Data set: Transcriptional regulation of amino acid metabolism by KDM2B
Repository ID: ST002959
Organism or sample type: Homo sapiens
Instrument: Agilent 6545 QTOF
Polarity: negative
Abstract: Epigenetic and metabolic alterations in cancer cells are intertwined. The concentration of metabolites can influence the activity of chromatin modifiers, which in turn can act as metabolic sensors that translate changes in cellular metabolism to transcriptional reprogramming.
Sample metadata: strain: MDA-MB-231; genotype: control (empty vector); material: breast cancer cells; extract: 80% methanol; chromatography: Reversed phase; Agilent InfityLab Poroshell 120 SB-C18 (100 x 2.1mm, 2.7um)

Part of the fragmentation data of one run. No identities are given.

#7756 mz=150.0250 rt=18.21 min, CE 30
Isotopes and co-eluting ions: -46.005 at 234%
msms <- data.frame(masses = c(105.0160, 104.0197, 131.0126, 130.0156, 92.9269, 90.9323, 94.9256, 122.9504, 78.9989, 93.9455),
  heights = c(100, 62, 14, 11, 9, 7, 6, 5, 5, 5))

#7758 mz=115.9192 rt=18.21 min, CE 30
msms <- data.frame(masses = c(115.9196, 99.9246, 100.9249),
  heights = c(100, 46, 2))

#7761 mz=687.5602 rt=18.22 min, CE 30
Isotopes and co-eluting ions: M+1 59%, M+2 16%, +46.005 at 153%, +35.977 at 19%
msms <- data.frame(masses = c(629.4850, 630.4897, 433.2635, 275.1493, 434.2662),
  heights = c(100, 29, 21, 9, 4))

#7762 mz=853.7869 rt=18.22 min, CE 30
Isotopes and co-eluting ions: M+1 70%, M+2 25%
msms <- data.frame(masses = c(283.2633, 284.2697),
  heights = c(100, 9))

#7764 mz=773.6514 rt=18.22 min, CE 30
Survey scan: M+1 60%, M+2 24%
msms <- data.frame(masses = c(283.2633, 284.2652, 489.3805),
  heights = c(100, 7, 6))

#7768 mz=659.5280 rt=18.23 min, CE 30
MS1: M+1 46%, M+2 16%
msms <- data.frame(masses = c(89.0036, 219.1197, 590.8666, 351.3415, 326.7636),
  heights = c(100, 56, 45, 45, 39))

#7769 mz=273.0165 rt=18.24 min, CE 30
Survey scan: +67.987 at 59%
msms <- data.frame(masses = c(169.0077, 232.9830, 189.0147, 252.9907, 208.9852, 212.9965, 130.0156, 129.0202, 204.9886, 96.9586),
  heights = c(100, 66, 40, 38, 29, 26, 23, 23, 20, 18))

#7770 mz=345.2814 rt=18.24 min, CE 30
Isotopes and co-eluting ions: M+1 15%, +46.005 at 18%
msms <- data.frame(masses = c(283.2634, 345.2808, 331.2697, 284.2652, 94.9791, 304.9853, 78.9576, 313.2582, 324.9892, 96.9677),
  heights = c(100, 35, 14, 10, 7, 7, 6, 4, 4, 4))

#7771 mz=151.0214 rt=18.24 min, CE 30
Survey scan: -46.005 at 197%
msms <- data.frame(masses = c(105.0161, 104.0198, 131.0126, 92.9278, 122.9504, 130.0156, 55.9398),
  heights = c(100, 15, 13, 10, 6, 6, 3))

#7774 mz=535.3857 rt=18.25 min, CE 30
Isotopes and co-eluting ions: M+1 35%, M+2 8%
msms <- data.frame(masses = c(489.3807, 490.3771, 94.9790, 122.9737),
  heights = c(100, 19, 17, 4))

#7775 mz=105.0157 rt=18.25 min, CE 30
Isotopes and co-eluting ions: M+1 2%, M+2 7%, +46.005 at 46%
msms <- data.frame(masses = c(69.5219, 86.6501, 58.5030, 71.6795, 90.6852, 70.0829),
  heights = c(100, 11, 10, 10, 10, 10))

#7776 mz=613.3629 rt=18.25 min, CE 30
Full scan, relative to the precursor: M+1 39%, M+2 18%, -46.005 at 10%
msms <- data.frame(masses = c(154.9462, 567.3572, 549.3517, 172.9558, 155.9462, 568.3580),
  heights = c(100, 12, 5, 5, 4, 4))

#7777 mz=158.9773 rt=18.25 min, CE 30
msms <- data.frame(masses = c(130.9828, 116.9277, 114.9878, 102.9873, 130.0160, 141.9273, 131.9836, 86.9923, 144.9974, 70.9971),
  heights = c(100, 37, 27, 25, 23, 16, 12, 9, 8, 6))

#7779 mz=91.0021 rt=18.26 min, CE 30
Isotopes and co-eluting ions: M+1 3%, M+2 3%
msms <- data.frame(masses = c(69.5313, 85.4801, 70.8137),
  heights = c(100, 13, 11))

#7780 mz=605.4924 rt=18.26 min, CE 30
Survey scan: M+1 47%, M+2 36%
msms <- data.frame(masses = c(70.9665, 473.9036, 506.3634, 389.6940, 407.6579, 102.9990),
  heights = c(100, 39, 39, 36, 32, 31))

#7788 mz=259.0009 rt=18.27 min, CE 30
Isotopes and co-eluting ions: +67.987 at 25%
msms <- data.frame(masses = c(174.9976, 146.9376, 154.9920, 129.0200, 130.0157, 102.9477, 195.0048, 192.9879, 238.9929, 198.9829),
  heights = c(100, 80, 53, 51, 44, 25, 20, 16, 16, 13))

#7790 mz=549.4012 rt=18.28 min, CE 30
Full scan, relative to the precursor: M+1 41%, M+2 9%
msms <- data.frame(masses = c(503.3947, 504.4026, 108.9944, 71.0676, 511.8218, 340.9824, 57.0584),
  heights = c(100, 23, 15, 12, 7, 5, 5))

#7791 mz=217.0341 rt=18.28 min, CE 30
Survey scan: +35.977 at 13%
msms <- data.frame(masses = c(217.0335, 172.0257, 171.0312, 144.0316, 86.0089, 87.0054, 152.9963, 200.0199, 197.0037, 99.9246),
  heights = c(100, 17, 7, 5, 5, 5, 3, 3, 3, 3))

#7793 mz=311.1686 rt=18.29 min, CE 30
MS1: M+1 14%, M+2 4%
msms <- data.frame(masses = c(311.1703, 174.9563, 69.9290, 183.0118, 290.9828, 204.9886, 250.9949),
  heights = c(100, 2, 1, 1, 1, 1, 1))

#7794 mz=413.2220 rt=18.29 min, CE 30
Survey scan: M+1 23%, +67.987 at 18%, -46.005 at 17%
msms <- data.frame(masses = c(413.2260, 383.2104, 385.2304, 116.9276, 115.9195, 283.2634, 99.9248, 386.2151, 399.2040, 352.9775),
  heights = c(100, 14, 12, 11, 8, 8, 7, 5, 4, 2))

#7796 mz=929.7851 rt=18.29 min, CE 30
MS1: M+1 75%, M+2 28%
msms <- data.frame(masses = c(883.7756, 884.7735, 489.3806, 490.3885),
  heights = c(100, 47, 21, 4))

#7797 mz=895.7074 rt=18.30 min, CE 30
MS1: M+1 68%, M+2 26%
msms <- data.frame(masses = c(325.1839, 326.1860, 283.2633),
  heights = c(100, 10, 7))

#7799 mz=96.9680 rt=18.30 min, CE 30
msms <- data.frame(masses = c(78.9576),
  heights = c(100))

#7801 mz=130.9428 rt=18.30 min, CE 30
msms <- data.frame(masses = c(115.9195, 116.9192, 126.8462),
  heights = c(100, 16, 4))

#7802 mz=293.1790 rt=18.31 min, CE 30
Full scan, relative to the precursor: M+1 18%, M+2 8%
msms <- data.frame(masses = c(293.1797, 96.9586, 252.9869, 272.9971, 193.1583, 232.9830, 209.0253, 75.0656, 153.0376, 131.0126),
  heights = c(100, 13, 2, 2, 1, 1, 1, 1, 1, 1))

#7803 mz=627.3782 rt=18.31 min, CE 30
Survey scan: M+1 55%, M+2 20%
msms <- data.frame(masses = c(168.9621, 581.3795, 169.9622, 186.9732, 549.3520, 71.0272),
  heights = c(100, 9, 5, 5, 4, 3))

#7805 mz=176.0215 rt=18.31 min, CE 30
msms <- data.frame(masses = c(146.9597, 160.9760, 113.0010, 92.9942, 118.9651, 147.9635, 176.0211, 131.0126),
  heights = c(100, 11, 11, 11, 10, 5, 3, 3))

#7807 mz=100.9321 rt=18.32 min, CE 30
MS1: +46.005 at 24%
msms <- data.frame(masses = c(100.9317, 71.6157, 98.8663),
  heights = c(100, 17, 11))

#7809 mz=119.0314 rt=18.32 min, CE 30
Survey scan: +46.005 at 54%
msms <- data.frame(masses = c(57.1779, 103.5235, 58.7316, 89.2926),
  heights = c(100, 91, 86, 86))

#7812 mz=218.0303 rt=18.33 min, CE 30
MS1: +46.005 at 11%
msms <- data.frame(masses = c(218.0315, 173.0229, 172.0258, 87.0053, 144.0317, 145.0273, 86.0086, 69.9146, 200.0199, 201.0164),
  heights = c(100, 15, 13, 6, 5, 4, 2, 2, 2, 1))

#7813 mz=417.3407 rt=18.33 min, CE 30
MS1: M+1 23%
msms <- data.frame(masses = c(149.0266, 272.9971, 345.2443, 356.9739, 292.9988, 133.0312, 411.0990, 373.3154, 94.9791, 162.2037),
  heights = c(100, 54, 54, 45, 34, 22, 22, 21, 21, 21))

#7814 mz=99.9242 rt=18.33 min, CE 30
msms <- data.frame(masses = c(99.9245, 70.9280, 95.5081),
  heights = c(100, 3, 1))

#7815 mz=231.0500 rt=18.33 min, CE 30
msms <- data.frame(masses = c(231.0488, 210.9998, 190.9920, 187.9397, 86.0087, 182.9860, 99.9246, 115.9196, 102.0039, 147.0053),
  heights = c(100, 13, 8, 8, 7, 6, 6, 6, 5, 5))

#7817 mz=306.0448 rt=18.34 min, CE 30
msms <- data.frame(masses = c(175.0195, 174.0225, 288.0341, 266.9868, 289.0294, 234.1850, 262.0393, 131.0126, 244.9837, 287.0357),
  heights = c(100, 98, 76, 49, 29, 21, 21, 20, 18, 18))

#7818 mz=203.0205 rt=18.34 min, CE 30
msms <- data.frame(masses = c(158.0112, 157.0138, 130.0157, 129.0202, 182.9863),
  heights = c(100, 32, 19, 6, 3))

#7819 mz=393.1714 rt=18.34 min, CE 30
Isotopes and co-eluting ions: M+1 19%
msms <- data.frame(masses = c(325.1835, 326.1870, 283.2633),
  heights = c(100, 12, 5))

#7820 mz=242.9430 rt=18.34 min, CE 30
msms <- data.frame(masses = c(174.9561, 146.9597, 225.1483, 181.1590, 202.9934, 222.9976, 160.9762, 128.9952, 182.9884, 226.1514),
  heights = c(100, 51, 29, 10, 7, 6, 6, 5, 4, 4))

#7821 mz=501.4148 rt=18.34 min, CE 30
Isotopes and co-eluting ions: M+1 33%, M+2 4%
msms <- data.frame(masses = c(317.0040, 271.7563),
  heights = c(100, 62))

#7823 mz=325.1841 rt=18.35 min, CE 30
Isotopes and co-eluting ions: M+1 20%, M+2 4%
msms <- data.frame(masses = c(325.1837, 183.0098),
  heights = c(100, 1))

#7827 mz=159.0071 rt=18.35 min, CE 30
msms <- data.frame(masses = c(130.9827, 116.9276, 114.9877, 159.0066, 102.9872, 130.0153, 131.9832, 141.9269, 86.9925, 144.9990),
  heights = c(100, 32, 26, 18, 17, 15, 10, 10, 9, 6))

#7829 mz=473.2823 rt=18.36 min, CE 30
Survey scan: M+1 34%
msms <- data.frame(masses = c(473.2877, 328.9822, 325.1838),
  heights = c(100, 1, 1))

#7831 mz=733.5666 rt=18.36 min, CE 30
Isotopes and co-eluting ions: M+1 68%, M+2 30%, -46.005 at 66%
msms <- data.frame(masses = c(275.1489, 629.4847, 630.4869, 433.2622, 471.3697, 276.1514, 472.3711, 145.1830, 383.1522),
  heights = c(100, 85, 22, 21, 15, 11, 7, 4, 3))

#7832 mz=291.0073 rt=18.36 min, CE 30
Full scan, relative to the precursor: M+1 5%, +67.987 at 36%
msms <- data.frame(masses = c(186.9976, 207.0047, 131.0126, 145.0269, 144.0318, 130.0156, 270.9804, 230.9889, 227.0119, 166.9901),
  heights = c(100, 35, 34, 34, 14, 13, 12, 10, 10, 10))

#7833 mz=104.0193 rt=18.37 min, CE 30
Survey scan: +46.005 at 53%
msms <- data.frame(masses = c(100.7837, 72.8778, 59.0966, 101.7747),
  heights = c(100, 97, 96, 87))

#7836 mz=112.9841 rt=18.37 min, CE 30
msms <- data.frame(masses = c(68.9944, 112.9840, 70.9195),
  heights = c(100, 8, 3))

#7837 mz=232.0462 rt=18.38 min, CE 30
msms <- data.frame(masses = c(232.0481, 102.0038, 99.9246, 87.0054, 187.9397, 115.9196, 86.0087, 101.0212, 192.9904, 164.9258),
  heights = c(100, 5, 5, 4, 3, 3, 3, 2, 2, 2))

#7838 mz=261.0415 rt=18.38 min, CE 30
msms <- data.frame(masses = c(130.0156, 131.0126, 218.0314, 129.0201, 217.0332, 243.0312, 261.0402, 244.0259),
  heights = c(100, 57, 24, 24, 18, 11, 11, 8))

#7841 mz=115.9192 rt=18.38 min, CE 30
msms <- data.frame(masses = c(115.9196, 99.9246, 97.9303),
  heights = c(100, 53, 2))

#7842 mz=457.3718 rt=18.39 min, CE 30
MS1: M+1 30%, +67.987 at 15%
msms <- data.frame(masses = c(457.3719, 385.3167, 331.2696, 313.2585, 386.3162, 367.3065, 295.2473, 314.2581, 332.2707, 131.0155),
  heights = c(100, 54, 22, 17, 9, 9, 7, 3, 3, 2))

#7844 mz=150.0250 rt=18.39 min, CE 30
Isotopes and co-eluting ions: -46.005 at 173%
msms <- data.frame(masses = c(105.0160, 104.0197, 131.0119, 130.0157, 92.9278, 78.9982, 58.9933, 89.0036, 122.9517, 136.0160),
  heights = c(100, 61, 19, 15, 12, 4, 4, 4, 4, 3))

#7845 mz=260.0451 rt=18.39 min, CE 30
msms <- data.frame(masses = c(130.0155, 129.0201, 217.0332, 131.0125, 243.0315, 216.0393, 218.0309, 260.0463, 242.0353, 154.9920),
  heights = c(100, 60, 29, 26, 13, 9, 8, 8, 7, 7))

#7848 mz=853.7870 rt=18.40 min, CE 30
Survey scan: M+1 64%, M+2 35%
msms <- data.frame(masses = c(283.2630, 284.2700),
  heights = c(100, 8))

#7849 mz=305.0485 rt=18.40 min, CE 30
msms <- data.frame(masses = c(174.9561, 174.0226, 287.0405, 146.9597, 288.0342, 173.0272, 220.9832, 244.9826, 264.9890, 181.0066),
  heights = c(100, 75, 34, 31, 27, 20, 18, 17, 14, 12))

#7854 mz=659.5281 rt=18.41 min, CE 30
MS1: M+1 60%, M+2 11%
msms <- data.frame(masses = c(89.0036, 551.6061, 143.9056, 219.1259, 200.1193, 90.9833, 117.0021),
  heights = c(100, 56, 49, 47, 46, 44, 44))

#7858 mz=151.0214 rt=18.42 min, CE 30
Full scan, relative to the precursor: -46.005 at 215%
msms <- data.frame(masses = c(105.0162, 104.0200, 131.0126, 92.9269, 122.9504, 94.9256, 111.0033, 136.9309),
  heights = c(100, 21, 15, 8, 5, 5, 3, 3))

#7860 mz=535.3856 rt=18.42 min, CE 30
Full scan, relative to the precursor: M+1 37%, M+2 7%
msms <- data.frame(masses = c(489.3811, 490.3808, 94.9791, 122.9737),
  heights = c(100, 22, 20, 7))

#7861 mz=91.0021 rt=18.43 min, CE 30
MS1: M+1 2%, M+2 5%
msms <- data.frame(masses = c(88.9797, 71.0198, 58.9924),
  heights = c(100, 97, 96))

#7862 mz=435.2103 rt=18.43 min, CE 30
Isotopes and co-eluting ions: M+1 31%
msms <- data.frame(masses = c(435.2116, 416.3268, 174.9561, 310.9883, 417.3277, 266.9845, 188.1941, 72.0198, 195.1185),
  heights = c(100, 4, 1, 1, 1, 1, 1, 1, 1))

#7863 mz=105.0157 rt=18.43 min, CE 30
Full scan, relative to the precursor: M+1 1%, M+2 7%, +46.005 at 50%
msms <- data.frame(masses = c(85.8621, 56.1815, 90.3389, 59.0948, 83.6262),
  heights = c(100, 96, 92, 92, 88))

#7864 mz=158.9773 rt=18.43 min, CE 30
msms <- data.frame(masses = c(130.9828, 130.0158, 114.9879, 116.9277, 102.9871, 131.9836, 86.9923, 141.9269, 144.9974, 70.9971),
  heights = c(100, 27, 25, 24, 19, 9, 9, 8, 4, 3))
